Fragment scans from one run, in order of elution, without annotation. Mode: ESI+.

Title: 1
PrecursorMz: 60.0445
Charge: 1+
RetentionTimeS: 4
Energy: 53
mass: [51.2450, 56.4046, 60.0448]
intensity: [0.013, 0.015, 1.000]

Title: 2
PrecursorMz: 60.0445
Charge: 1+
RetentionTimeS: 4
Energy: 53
mass: [57.7270]
intensity: [1.000]

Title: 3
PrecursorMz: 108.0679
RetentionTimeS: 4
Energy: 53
mass: [55.2886, 77.9542, 85.6855, 97.7291]
intensity: [0.943, 0.885, 0.918, 1.000]

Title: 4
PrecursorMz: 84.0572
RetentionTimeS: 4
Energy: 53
mass: [52.9060, 56.0500, 66.9847]
intensity: [0.297, 1.000, 0.299]

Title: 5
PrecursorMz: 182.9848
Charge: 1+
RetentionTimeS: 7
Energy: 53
mass: [50.0079, 59.9307, 64.0419, 87.0767, 118.9681]
intensity: [0.296, 1.000, 0.382, 0.369, 0.500]

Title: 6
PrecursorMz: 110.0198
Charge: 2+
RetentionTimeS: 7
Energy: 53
mass: [57.5205, 71.5363, 96.7161, 131.2086, 153.5938, 164.3644, 182.4241, 203.2287]
intensity: [0.744, 0.728, 0.766, 0.833, 0.860, 0.949, 1.000, 0.839]

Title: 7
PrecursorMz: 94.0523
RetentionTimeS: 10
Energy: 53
mass: [85.5991]
intensity: [1.000]

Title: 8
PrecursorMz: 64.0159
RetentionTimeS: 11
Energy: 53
mass: [53.5339]
intensity: [1.000]

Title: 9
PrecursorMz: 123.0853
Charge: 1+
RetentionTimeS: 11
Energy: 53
mass: [68.0576, 80.0496, 96.0748, 123.0860]
intensity: [0.090, 0.158, 0.141, 1.000]

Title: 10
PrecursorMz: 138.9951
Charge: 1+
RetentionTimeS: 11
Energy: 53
mass: [52.5845, 61.5853, 62.3883, 67.9882, 97.1814, 97.6533]
intensity: [0.866, 0.867, 0.845, 1.000, 0.901, 0.948]

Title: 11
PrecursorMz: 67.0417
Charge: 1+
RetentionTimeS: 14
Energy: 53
mass: [60.8456, 61.8825]
intensity: [0.934, 1.000]

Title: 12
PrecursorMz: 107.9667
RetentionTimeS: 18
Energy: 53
mass: [72.7351, 92.7411, 94.9263]
intensity: [0.663, 0.795, 1.000]

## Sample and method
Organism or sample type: Rattus norvegicus
MS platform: Thermo Q Exactive Orbitrap
Preparation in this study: Serum (100 µL) extracted with cold methanol/acetone/acetonitrile (1:1:1), dried, reconstituted in methanol/acetonitrile; ZIC-HILIC LC-HRMS on Q Exactive Orbitrap, data-dependent MS2, Compound Discoverer.
Health: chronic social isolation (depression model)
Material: serum
Treatment: vehicle (saline)
Time: 3 weeks treatment
This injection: group: Chronic social isolation
Project: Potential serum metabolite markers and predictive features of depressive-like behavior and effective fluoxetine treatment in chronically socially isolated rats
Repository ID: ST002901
